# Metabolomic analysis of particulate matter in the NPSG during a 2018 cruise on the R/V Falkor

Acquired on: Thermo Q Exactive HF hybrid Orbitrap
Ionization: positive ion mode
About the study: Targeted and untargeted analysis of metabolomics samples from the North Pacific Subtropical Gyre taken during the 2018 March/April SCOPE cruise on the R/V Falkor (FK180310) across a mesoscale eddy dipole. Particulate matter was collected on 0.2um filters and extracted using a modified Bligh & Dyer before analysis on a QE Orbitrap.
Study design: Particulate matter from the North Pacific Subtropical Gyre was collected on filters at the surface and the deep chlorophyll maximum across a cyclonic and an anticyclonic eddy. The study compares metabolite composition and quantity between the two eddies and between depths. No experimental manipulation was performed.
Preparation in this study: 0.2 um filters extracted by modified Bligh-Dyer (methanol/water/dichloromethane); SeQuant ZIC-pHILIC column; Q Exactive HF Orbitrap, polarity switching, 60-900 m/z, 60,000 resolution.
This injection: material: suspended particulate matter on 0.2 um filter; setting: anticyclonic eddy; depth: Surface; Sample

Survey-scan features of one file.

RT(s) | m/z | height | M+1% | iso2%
5 | 173.081 | 1.3e5 | - | -
5 | 279.158 | 1.2e5 | - | -
7 | 93.022 | 2.4e5 | - | -
7 | 69.045 | 2.0e5 | - | -
8 | 304.212 | 1.8e5 | - | -
8 | 260.186 | 1.6e5 | - | -
10 | 173.117 | 6.7e4 | - | -
10 | 232.191 | 5.3e4 | - | -
11 | 119.069 | 4.7e4 | - | -
11 | 116.079 | 4.7e4 | - | -
11 | 329.196 | 4.3e4 | - | -
12 | 110.105 | 4.4e4 | - | -
13 | 94.066 | 2.3e5 | - | -
13 | 418.280 | 5.4e4 | - | -
13 | 301.126 | 4.6e4 | - | -
13 | 340.197 | 4.4e4 | - | -
14 | 335.226 | 4.9e4 | - | -
14 | 184.097 | 4.8e4 | - | -
15 | 136.105 | 4.9e4 | - | -
15 | 416.265 | 5.2e4 | - | -
15 | 393.233 | 4.3e4 | - | -
17 | 363.221 | 7.4e4 | - | -
17 | 288.217 | 6.1e4 | - | -
17 | 136.076 | 1.7e5 | - | -
17 | 126.092 | 5.5e4 | - | -
17 | 268.155 | 5.4e4 | - | -
17 | 214.108 | 4.7e4 | - | -
17 | 117.103 | 4.7e4 | - | -
17 | 323.187 | 4.7e4 | - | -
18 | 207.018 | 5.5e4 | - | -
18 | 122.060 | 4.9e4 | - | -
18 | 281.138 | 4.8e4 | - | -
18 | 432.296 | 4.8e4 | - | -
18 | 157.170 | 4.6e4 | - | -
18 | 460.291 | 4.6e4 | - | -
18 | 167.154 | 4.5e4 | - | -
21 | 147.102 | 8.7e4 | - | -
21 | 396.260 | 5.1e4 | - | -
22 | 64.017 | 5.0e4 | - | -
22 | 102.034 | 4.7e4 | - | -
22 | 243.159 | 4.4e4 | - | -
23 | 60.065 | 5.1e4 | - | -
23 | 311.148 | 5.0e4 | - | -
23 | 235.132 | 4.8e4 | - | -
23 | 183.161 | 4.5e4 | - | -
24 | 344.207 | 8.2e4 | - | -
24 | 319.195 | 6.7e4 | - | -
24 | 338.181 | 5.2e4 | - | -
24 | 166.144 | 4.8e4 | - | -
24 | 480.281 | 4.1e4 | - | -
25 | 436.291 | 5.1e4 | - | -
25 | 172.116 | 5.1e4 | - | -
25 | 284.150 | 4.7e4 | - | -
25 | 97.102 | 4.4e4 | - | -
26 | 340.197 | 5.0e4 | - | -
26 | 147.984 | 4.9e4 | - | -
26 | 343.212 | 4.7e4 | - | -
26 | 315.143 | 4.7e4 | - | -
26 | 420.224 | 4.6e4 | - | -
26 | 111.067 | 4.2e4 | - | -
26 | 221.154 | 4.0e4 | - | -
27 | 140.107 | 4.6e4 | - | -
30 | 136.087 | 4.4e4 | - | -
30 | 60.064 | 4.2e4 | - | -
31 | 84.064 | 9.9e4 | - | -
31 | 122.060 | 4.2e4 | - | -
32 | 369.190 | 4.0e4 | - | -
33 | 334.259 | 4.4e4 | - | -
34 | 336.326 | 5.2e4 | - | -
34 | 244.118 | 4.3e4 | - | -
34 | 64.017 | 5.8e4 | - | -
34 | 97.040 | 3.7e4 | - | -
36 | 393.232 | 4.1e4 | - | -
38 | 265.143 | 4.4e4 | - | -
39 | 243.207 | 4.9e4 | - | -
40 | 398.994 | 7.3e4 | - | -
40 | 114.559 | 6.3e4 | - | -
40 | 354.099 | 4.2e4 | - | -
41 | 231.116 | 8.5e4 | - | -
41 | 84.056 | 6.0e4 | - | -
41 | 223.097 | 5.4e4 | - | -
41 | 102.034 | 5.2e4 | - | -
41 | 85.029 | 4.6e4 | - | -
42 | 102.092 | 2.4e5 | - | -
42 | 94.548 | 5.5e4 | - | -
42 | 161.133 | 5.0e4 | - | -
42 | 84.045 | 4.5e4 | - | -
43 | 142.123 | 5.6e4 | - | -
43 | 111.067 | 4.8e4 | - | -
44 | 310.222 | 5.8e4 | - | -
44 | 184.097 | 5.1e4 | - | -
44 | 103.087 | 4.9e4 | - | -
44 | 426.270 | 4.7e4 | - | -
44 | 288.144 | 4.4e4 | - | -
46 | 90.092 | 6.6e4 | - | -
47 | 137.107 | 5.2e4 | - | -
47 | 284.149 | 5.1e4 | - | -
48 | 288.181 | 2.4e5 | - | -
48 | 357.099 | 2.0e5 | - | -
48 | 399.200 | 6.0e4 | - | -
49 | 136.105 | 6.1e4 | - | -
49 | 452.249 | 5.4e4 | - | -
49 | 118.123 | 5.2e4 | - | -
49 | 409.263 | 4.9e4 | - | -
49 | 149.082 | 4.4e4 | - | -
50 | 244.118 | 4.8e4 | - | -
50 | 256.155 | 5.7e4 | - | -
50 | 110.105 | 5.4e4 | - | -
52 | 235.132 | 4.9e4 | - | -
53 | 265.143 | 6.3e4 | - | -
53 | 359.207 | 4.8e4 | - | -
54 | 369.189 | 5.1e4 | - | -
54 | 137.133 | 4.8e4 | - | -
54 | 315.301 | 4.6e4 | - | -
55 | 281.174 | 5.6e4 | - | -
55 | 167.118 | 5.3e4 | - | -
57 | 294.952 | 9.7e4 | - | -
57 | 274.274 | 7.7e4 | - | -
57 | 214.107 | 6.3e4 | - | -
57 | 339.180 | 5.7e4 | - | -
57 | 466.266 | 5.5e4 | - | -
57 | 281.138 | 5.2e4 | - | -
57 | 140.079 | 5.0e4 | - | -
57 | 385.221 | 4.7e4 | - | -
57 | 111.067 | 4.6e4 | - | -
58 | 246.170 | 2.3e5 | - | -
58 | 329.196 | 6.8e4 | - | -
58 | 243.207 | 5.6e4 | - | -
59 | 420.223 | 6.0e4 | - | -
59 | 494.297 | 5.7e4 | - | -
59 | 394.208 | 5.6e4 | - | -
59 | 105.045 | 5.0e4 | - | -
59 | 184.097 | 4.9e4 | - | -
60 | 355.174 | 5.4e4 | - | -
60 | 140.107 | 5.4e4 | - | -
60 | 157.122 | 5.2e4 | - | -
60 | 284.149 | 5.1e4 | - | -
62 | 82.538 | 7.3e4 | - | -
63 | 83.086 | 5.6e4 | - | -
64 | 205.122 | 5.3e4 | - | -
64 | 157.170 | 5.0e4 | - | -
64 | 345.191 | 4.8e4 | - | -
64 | 212.136 | 4.7e4 | - | -
65 | 137.133 | 5.4e4 | - | -
65 | 99.092 | 4.8e4 | - | -
65 | 110.105 | 4.6e4 | - | -
67 | 93.041 | 6.0e4 | - | -
67 | 385.222 | 4.6e4 | - | -
68 | 476.286 | 4.7e4 | - | -
68 | 295.153 | 4.6e4 | - | -
70 | 71.050 | 5.8e4 | - | -
70 | 198.113 | 5.2e4 | - | -
70 | 118.123 | 5.0e4 | - | -
70 | 291.144 | 4.5e4 | - | -
70 | 313.126 | 4.1e4 | - | -
71 | 153.102 | 6.1e4 | - | -
71 | 172.116 | 6.0e4 | - | -
71 | 102.034 | 5.2e4 | - | -
71 | 138.055 | 4.6e4 | - | -
72 | 85.077 | 7.0e4 | - | -
72 | 113.071 | 5.5e4 | - | -
72 | 103.087 | 5.3e4 | - | -
72 | 84.056 | 4.1e4 | - | -
74 | 244.118 | 5.4e4 | - | -
74 | 343.212 | 5.1e4 | - | -
74 | 90.056 | 4.3e4 | - | -
75 | 60.065 | 5.5e4 | - | -
75 | 339.180 | 5.4e4 | - | -
75 | 359.207 | 4.6e4 | - | -
76 | 478.302 | 4.9e4 | - | -
77 | 406.207 | 5.1e4 | - | -
77 | 323.187 | 4.9e4 | - | -
77 | 157.170 | 4.5e4 | - | -
78 | 235.132 | 6.7e4 | - | -
78 | 466.265 | 5.5e4 | - | -
78 | 117.103 | 5.2e4 | - | -
78 | 158.027 | 4.5e4 | - | -
79 | 385.184 | 5.5e4 | - | -
79 | 230.175 | 5.4e4 | - | -
79 | 291.164 | 4.2e4 | - | -
79 | 313.045 | 6.6e4 | - | -
79 | 212.136 | 5.7e4 | - | -
79 | 288.144 | 4.9e4 | - | -
79 | 387.200 | 4.7e4 | - | -
80 | 315.301 | 5.2e4 | - | -
80 | 97.102 | 5.2e4 | - | -
80 | 265.143 | 5.1e4 | - | -
80 | 379.216 | 4.4e4 | - | -
82 | 452.250 | 6.1e4 | - | -
85 | 494.296 | 5.7e4 | - | -
85 | 240.142 | 4.7e4 | - | -
85 | 237.185 | 4.7e4 | - | -
85 | 84.056 | 4.6e4 | - | -
86 | 243.159 | 6.5e4 | - | -
86 | 89.108 | 4.8e4 | - | -
86 | 336.165 | 4.6e4 | - | -
87 | 126.092 | 4.8e4 | - | -
87 | 241.004 | 4.8e4 | - | -
87 | 248.186 | 4.7e4 | - | -
87 | 157.170 | 4.6e4 | - | -
88 | 87.056 | 5.3e4 | - | -
88 | 345.191 | 5.0e4 | - | -
89 | 313.996 | 6.3e4 | - | -
89 | 237.911 | 5.6e4 | - | -
89 | 411.989 | 5.2e4 | - | -
89 | 343.212 | 4.9e4 | - | -
89 | 359.207 | 4.6e4 | - | -
89 | 476.286 | 4.6e4 | - | -
89 | 426.270 | 4.3e4 | - | -
90 | 391.284 | 2.4e5 | 30 | -
90 | 399.200 | 5.6e4 | - | -
90 | 90.055 | 4.7e4 | - | -
90 | 137.107 | 4.7e4 | - | -
91 | 94.547 | 6.3e4 | - | -
91 | 85.077 | 5.0e4 | - | -
91 | 448.291 | 4.4e4 | - | -
92 | 354.051 | 5.7e4 | - | -
92 | 167.154 | 4.5e4 | - | -
92 | 142.086 | 4.4e4 | - | -
93 | 432.239 | 9.3e4 | - | -
93 | 231.159 | 4.5e4 | - | -
94 | 311.185 | 1.2e5 | - | -
94 | 378.309 | 1.2e5 | - | -
94 | 415.212 | 6.2e4 | - | -
94 | 251.985 | 5.7e4 | - | -
94 | 118.123 | 4.9e4 | - | -
94 | 256.155 | 4.7e4 | - | -
95 | 119.069 | 6.7e4 | - | -
95 | 82.538 | 4.8e4 | - | -
96 | 87.056 | 4.8e4 | - | -
96 | 101.108 | 4.6e4 | - | -
97 | 369.189 | 5.3e4 | - | -
97 | 223.169 | 5.0e4 | - | -
97 | 88.040 | 5.0e4 | - | -
98 | 192.138 | 1.8e5 | - | -
98 | 228.196 | 1.6e5 | - | -
98 | 163.075 | 1.2e5 | - | -
98 | 151.148 | 1.1e5 | - | -
98 | 236.149 | 6.2e4 | - | -
98 | 393.298 | 6.0e4 | - | -
98 | 327.142 | 5.5e4 | - | -
98 | 313.045 | 5.2e4 | - | -
99 | 272.186 | 1.2e5 | - | -
99 | 98.985 | 1.1e5 | - | -
99 | 342.266 | 7.4e4 | - | -
99 | 336.326 | 6.3e4 | - | -
99 | 219.138 | 5.9e4 | - | -
99 | 393.232 | 5.7e4 | - | -
102 | 149.060 | 1.9e5 | - | -
102 | 205.122 | 7.0e4 | - | -
102 | 161.133 | 7.0e4 | - | -
102 | 315.301 | 4.9e4 | - | -
103 | 211.097 | 1.4e5 | - | -
103 | 374.254 | 6.1e4 | - | -
103 | 283.190 | 4.7e4 | - | -
104 | 137.133 | 7.1e4 | - | -
104 | 281.174 | 6.6e4 | - | -
104 | 279.159 | 5.5e4 | - | -
104 | 309.169 | 5.4e4 | - | -
104 | 476.307 | 7.1e4 | - | -
104 | 462.271 | 5.9e4 | - | -
104 | 385.222 | 4.3e4 | - | -
105 | 209.154 | 1.1e5 | - | -
105 | 221.154 | 6.0e4 | - | -
105 | 420.224 | 4.9e4 | - | -
106 | 432.281 | 1.5e5 | - | -
106 | 110.105 | 6.7e4 | - | -
106 | 223.169 | 5.0e4 | - | -
106 | 140.107 | 5.0e4 | - | -
107 | 209.117 | 1.8e5 | - | -
107 | 165.128 | 1.0e5 | - | -
107 | 198.185 | 8.2e4 | - | -
107 | 222.149 | 6.5e4 | - | -
107 | 138.100 | 6.2e4 | - | -
107 | 466.265 | 5.7e4 | - | -
107 | 220.154 | 5.5e4 | - | -
107 | 362.254 | 5.4e4 | - | -
107 | 243.207 | 5.2e4 | - | -
107 | 198.113 | 4.3e4 | - | -
108 | 169.122 | 1.5e5 | - | -
108 | 193.144 | 6.8e4 | - | -
108 | 157.122 | 5.6e4 | - | -
109 | 158.118 | 8.6e4 | - | -
109 | 324.165 | 5.2e4 | - | -
109 | 343.212 | 4.5e4 | - | -
110 | 225.149 | 1.1e5 | - | -
110 | 235.132 | 7.1e4 | - | -
110 | 142.086 | 4.4e4 | - | -
112 | 138.055 | 4.6e4 | - | -
113 | 199.133 | 9.4e4 | - | -
113 | 172.105 | 7.3e4 | - | -
113 | 140.079 | 6.5e4 | - | -
113 | 107.050 | 5.6e4 | - | -
114 | 385.111 | 1.1e5 | - | -
114 | 394.208 | 6.2e4 | - | -
114 | 341.104 | 5.0e4 | - | -
114 | 256.155 | 4.9e4 | - | -
114 | 288.144 | 4.8e4 | - | -
114 | 67.055 | 4.8e4 | - | -
115 | 230.175 | 1.1e5 | - | -
115 | 212.165 | 1.1e5 | - | -
115 | 168.110 | 5.5e4 | - | -
116 | 143.107 | 1.1e5 | - | -
116 | 358.260 | 8.6e4 | - | -
117 | 188.958 | 1.1e5 | - | -
117 | 399.912 | 9.5e4 | - | -
117 | 190.957 | 9.1e4 | - | -
118 | 302.196 | 1.4e5 | - | -
118 | 101.080 | 7.1e4 | - | -
118 | 109.076 | 2.2e5 | - | -
118 | 87.056 | 1.7e5 | - | -
118 | 117.103 | 1.6e5 | - | -
118 | 152.082 | 1.3e5 | - | -
118 | 191.107 | 8.7e4 | - | -
118 | 83.086 | 5.9e4 | - | -
119 | 339.244 | 9.6e4 | - | -
119 | 340.197 | 9.3e4 | - | -
119 | 231.170 | 6.7e4 | - | -
120 | 169.050 | 1.6e5 | - | -
120 | 152.128 | 1.2e5 | - | -
120 | 160.133 | 1.2e5 | - | -
120 | 177.091 | 1.0e5 | - | -
120 | 97.102 | 5.6e4 | - | -
120 | 355.174 | 5.3e4 | - | -
121 | 212.149 | 1.5e5 | - | -
121 | 214.144 | 8.8e4 | - | -
121 | 253.105 | 6.3e4 | - | -
122 | 201.112 | 2.3e5 | - | -
122 | 111.044 | 2.2e5 | - | -
122 | 181.086 | 2.1e5 | - | -
122 | 93.070 | 2.1e5 | - | -
122 | 185.117 | 2.1e5 | - | -
122 | 105.070 | 2.0e5 | - | -
122 | 198.149 | 1.9e5 | - | -
122 | 210.160 | 1.9e5 | - | -
122 | 195.102 | 1.8e5 | - | -
122 | 156.102 | 1.3e5 | - | -
122 | 241.107 | 1.3e5 | - | -
122 | 245.139 | 1.3e5 | - | -
122 | 261.134 | 1.2e5 | - | -
122 | 226.144 | 1.1e5 | - | -
122 | 216.160 | 1.1e5 | - | -
122 | 225.123 | 1.0e5 | - | -
122 | 142.123 | 1.0e5 | - | -
122 | 229.107 | 9.5e4 | - | -
122 | 203.092 | 8.0e4 | - | -
122 | 193.086 | 7.6e4 | - | -
122 | 301.126 | 7.1e4 | - | -
122 | 259.154 | 6.8e4 | - | -
122 | 236.149 | 6.7e4 | - | -
122 | 258.170 | 6.3e4 | - | -
122 | 339.180 | 6.0e4 | - | -
122 | 128.107 | 5.8e4 | - | -
122 | 374.254 | 5.7e4 | - | -
122 | 452.249 | 5.6e4 | - | -
122 | 278.196 | 5.4e4 | - | -
122 | 170.081 | 5.1e4 | - | -
123 | 187.097 | 1.6e5 | - | -
123 | 151.076 | 1.6e5 | - | -
123 | 187.144 | 1.3e5 | - | -
123 | 242.139 | 1.2e5 | - | -
123 | 210.113 | 1.2e5 | - | -
123 | 196.097 | 1.0e5 | - | -
123 | 227.092 | 1.0e5 | - | -
123 | 226.108 | 9.8e4 | - | -
123 | 141.055 | 8.6e4 | - | -
123 | 315.143 | 7.9e4 | - | -
123 | 197.081 | 7.4e4 | - | -
123 | 244.118 | 6.7e4 | - | -
123 | 265.143 | 6.5e4 | - | -
123 | 262.129 | 5.3e4 | - | -
123 | 324.166 | 4.9e4 | - | -
124 | 121.065 | 1.4e5 | - | -
124 | 173.081 | 1.1e5 | - | -
124 | 274.129 | 6.0e4 | - | -
125 | 169.134 | 1.4e5 | - | -
125 | 247.167 | 1.1e5 | - | -
125 | 240.123 | 7.7e4 | - | -
125 | 183.113 | 7.2e4 | - | -
125 | 188.092 | 6.7e4 | - | -
125 | 102.034 | 6.5e4 | - | -
125 | 288.144 | 6.4e4 | - | -
125 | 129.055 | 5.9e4 | - | -
125 | 257.102 | 5.5e4 | - | -
126 | 212.128 | 2.0e5 | - | -
126 | 228.123 | 1.3e5 | - | -
126 | 218.103 | 6.8e4 | - | -
126 | 126.092 | 6.2e4 | - | -
126 | 182.032 | 5.2e4 | - | -
127 | 214.107 | 7.8e4 | - | -
127 | 297.050 | 6.0e4 | - | -
127 | 87.092 | 6.0e4 | - | -
128 | 125.082 | 1.8e5 | - | -
128 | 172.116 | 6.8e4 | - | -
128 | 84.012 | 6.0e4 | - | -
128 | 88.051 | 5.0e4 | - | -
129 | 154.086 | 1.4e5 | - | -
129 | 88.040 | 6.2e4 | - | -
129 | 281.174 | 5.7e4 | - | -
130 | 171.065 | 2.3e5 | - | -
